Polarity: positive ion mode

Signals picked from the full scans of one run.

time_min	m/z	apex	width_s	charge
2.52	188.919	1.6e4	1	-
2.52	318.879	1.5e4	2	-
2.52	88.021	1.1e4	1	-
2.52	231.907	9.8e3	9	-
2.52	299.048	9.7e3	2	-
2.52	120.080	9.6e3	2	-
2.52	280.096	9.2e3	2	-
2.52	100.110	7.0e3	1	-
2.52	167.012	1.9e4	86	-
2.52	585.376	1.4e4	2	1
2.52	272.936	8.1e3	2	-
2.53	429.202	1.0e4	2	-
2.53	510.584	2.0e4	2	3
2.54	295.129	1.6e4	2	-
2.54	195.087	7.7e3	2	-
2.56	327.200	4.3e4	2	1
2.56	344.227	3.1e4	2	-
2.56	365.155	7.7e3	2	-
2.56	97.991	4.7e4	120	-
2.57	255.945	1.5e4	3	-
2.57	272.933	8.2e3	8	-
2.57	273.955	7.2e3	18	-
2.58	239.966	7.2e3	6	-
2.58	450.762	1.1e4	2	-
2.59	246.170	2.6e4	2	1
2.59	268.063	2.2e4	2	-
2.60	627.997	1.0e4	2	-
2.60	627.831	9.8e3	2	3
2.60	776.889	7.2e3	3	3
2.60	753.396	6.4e3	2	-
2.60	538.285	5.5e3	2	-
2.60	678.927	6.6e4	2	1
2.60	679.355	6.2e4	2	-
2.60	660.638	5.4e4	2	-
2.60	791.912	5.3e4	2	3
2.60	770.569	5.3e4	2	3
2.60	661.059	5.1e4	2	-
2.60	792.412	4.9e4	2	-
2.60	771.067	4.0e4	2	-
2.60	578.303	3.4e4	2	-
2.60	710.504	3.4e4	2	-
2.60	679.498	3.4e4	2	-
2.60	661.205	3.3e4	2	-
2.60	578.430	3.3e4	2	-
2.60	594.312	3.2e4	2	-
2.60	594.437	2.8e4	2	-
2.60	678.783	2.4e4	2	1
2.60	578.183	2.4e4	2	2
2.60	594.561	2.3e4	2	-
2.60	660.491	2.3e4	2	1
2.60	791.745	2.1e4	2	1
2.60	770.398	2.0e4	2	1
2.60	924.679	1.9e4	2	-
2.60	924.478	1.6e4	2	1
2.60	924.879	1.5e4	2	-
2.60	950.087	1.4e4	2	-
2.60	950.692	1.3e4	2	-
2.60	798.402	1.3e4	2	2
2.60	777.057	1.2e4	2	-
2.60	925.080	1.1e4	2	-
2.60	798.237	1.1e4	2	3
2.60	578.056	1.0e4	2	-
2.60	587.181	1.0e4	3	-
2.60	684.489	9.5e3	2	-
2.60	594.063	9.4e3	2	-
2.60	695.217	8.0e3	3	-
2.60	594.814	8.0e3	2	-
2.60	950.891	7.9e3	2	-
2.60	695.359	7.7e3	2	-
2.60	777.394	7.5e3	2	-
2.60	684.348	7.4e3	2	-
2.60	666.197	7.3e3	2	-
2.60	684.635	7.1e3	2	-
2.60	957.886	6.5e3	3	-
2.60	666.341	6.4e3	2	-
2.60	958.088	6.3e3	3	-
2.60	925.279	6.2e3	2	-
2.60	932.268	5.9e3	2	-
2.60	932.465	5.6e3	2	-
2.60	798.078	5.6e3	2	1
2.60	840.742	5.5e3	2	2
2.60	684.772	5.5e3	2	-
2.61	827.924	6.8e4	2	3
2.61	621.449	4.3e4	2	-
2.61	709.653	4.1e4	2	1
2.61	621.320	4.0e4	3	-
2.61	621.573	3.4e4	2	-
2.61	621.195	3.1e4	2	2
2.61	670.922	3.0e4	2	-
2.61	671.070	2.7e4	2	-
2.61	827.756	2.6e4	2	-
2.61	782.575	2.6e4	2	-
2.61	993.505	2.5e4	2	1
2.61	993.710	2.4e4	2	-
2.61	670.785	2.3e4	2	-
2.61	828.757	2.3e4	2	-
2.61	594.185	2.1e4	2	2
2.61	578.558	1.9e4	3	-
2.61	671.209	1.9e4	3	-
2.61	782.409	1.9e4	2	3
2.61	993.307	1.9e4	2	1
2.61	679.640	1.8e4	2	-
2.61	950.491	1.8e4	2	-
2.61	950.287	1.7e4	2	-
2.61	661.353	1.7e4	2	-
2.61	993.910	1.6e4	2	-
2.61	834.249	1.6e4	2	3
2.61	715.499	1.6e4	2	-
2.61	715.355	1.5e4	2	-
2.61	782.909	1.5e4	2	-
2.61	834.750	1.4e4	2	-
2.61	621.073	1.2e4	2	1
2.61	587.310	1.2e4	2	-
2.61	547.177	1.1e4	2	-
2.61	671.348	1.1e4	2	-
2.61	715.647	1.1e4	2	-
2.61	715.213	1.1e4	2	-
2.61	621.828	9.9e3	2	-
2.61	994.107	9.8e3	2	-
2.61	670.636	9.6e3	2	1
2.61	587.435	8.9e3	3	-
2.61	798.733	8.5e3	2	-
2.61	715.788	7.7e3	2	-
2.61	749.392	7.6e3	2	-
2.61	782.237	7.6e3	2	1
2.61	578.805	7.5e3	3	-
2.61	695.075	7.5e3	2	-
2.61	938.886	6.9e3	2	-
2.61	835.081	6.5e3	2	-
2.61	642.339	6.3e3	3	-
2.61	939.086	6.3e3	2	-
2.61	749.225	6.0e3	3	3
2.61	666.484	6.0e3	2	-
2.61	924.277	5.9e3	2	-
2.61	694.931	5.9e3	2	-
2.61	938.684	5.6e3	2	-
2.61	831.921	5.5e3	2	-
2.61	834.080	5.4e3	2	-
2.61	834.417	2.1e4	3	-
2.61	587.058	8.8e3	3	2
2.61	621.821	8.0e3	3	-
2.61	642.626	6.8e3	2	-
2.61	642.484	6.5e3	2	-
2.63	677.785	2.2e4	2	-
2.63	754.230	1.5e4	2	-
2.63	565.801	1.4e4	2	2
2.63	754.061	1.3e4	2	3
2.63	259.038	6.4e3	2	-
2.63	565.684	5.8e3	2	-
2.63	456.847	5.5e3	2	-
2.64	677.500	3.8e4	2	-
2.64	677.639	3.7e4	2	-
2.64	677.351	3.0e4	3	1
2.64	790.410	2.9e4	2	-
2.64	790.246	2.7e4	2	-
2.64	593.064	2.5e4	2	-
2.64	592.938	2.4e4	2	-
2.64	646.628	2.1e4	2	-
2.64	565.930	2.0e4	2	-
2.64	646.773	1.9e4	2	-
2.64	790.580	1.8e4	2	-
2.64	592.812	1.8e4	2	2
2.64	566.056	1.7e4	2	-
2.64	593.186	1.6e4	2	-
2.64	677.924	1.5e4	2	-
2.64	646.914	1.2e4	2	-
2.64	566.180	1.2e4	2	-
2.64	790.746	1.1e4	2	-
2.64	677.215	1.1e4	2	1
2.64	733.845	9.9e3	2	2
2.64	789.906	9.1e3	2	1
2.64	678.072	8.8e3	2	-
2.64	592.685	7.9e3	2	-
2.64	647.060	7.7e3	2	-
2.64	502.217	7.0e3	2	3
2.64	118.064	6.9e3	3	-
2.64	646.343	6.7e3	2	-
2.64	753.902	6.3e3	1	1
2.64	796.568	6.1e3	2	-
2.64	593.437	5.7e3	2	-
2.64	796.729	5.5e3	2	-
2.64	948.082	7.0e3	2	-
2.65	190.089	7.7e3	2	-
2.66	388.253	6.7e4	2	1
2.66	371.227	3.3e4	2	1
2.66	594.109	8.9e3	2	-
2.66	409.183	8.7e3	2	1
2.66	273.951	6.5e3	4	-
2.67	593.907	1.1e4	2	-
2.67	593.705	6.2e3	2	-
2.67	667.093	1.3e4	2	2
2.67	667.344	1.0e4	2	-
2.67	231.907	5.8e3	8	-
2.68	255.945	1.3e4	2	-
2.68	624.616	7.5e3	2	-
2.68	666.841	7.3e3	2	-
2.68	699.353	6.2e3	2	2
2.68	728.216	1.5e4	2	-
2.68	728.047	1.2e4	2	3
2.68	624.331	1.2e4	2	-
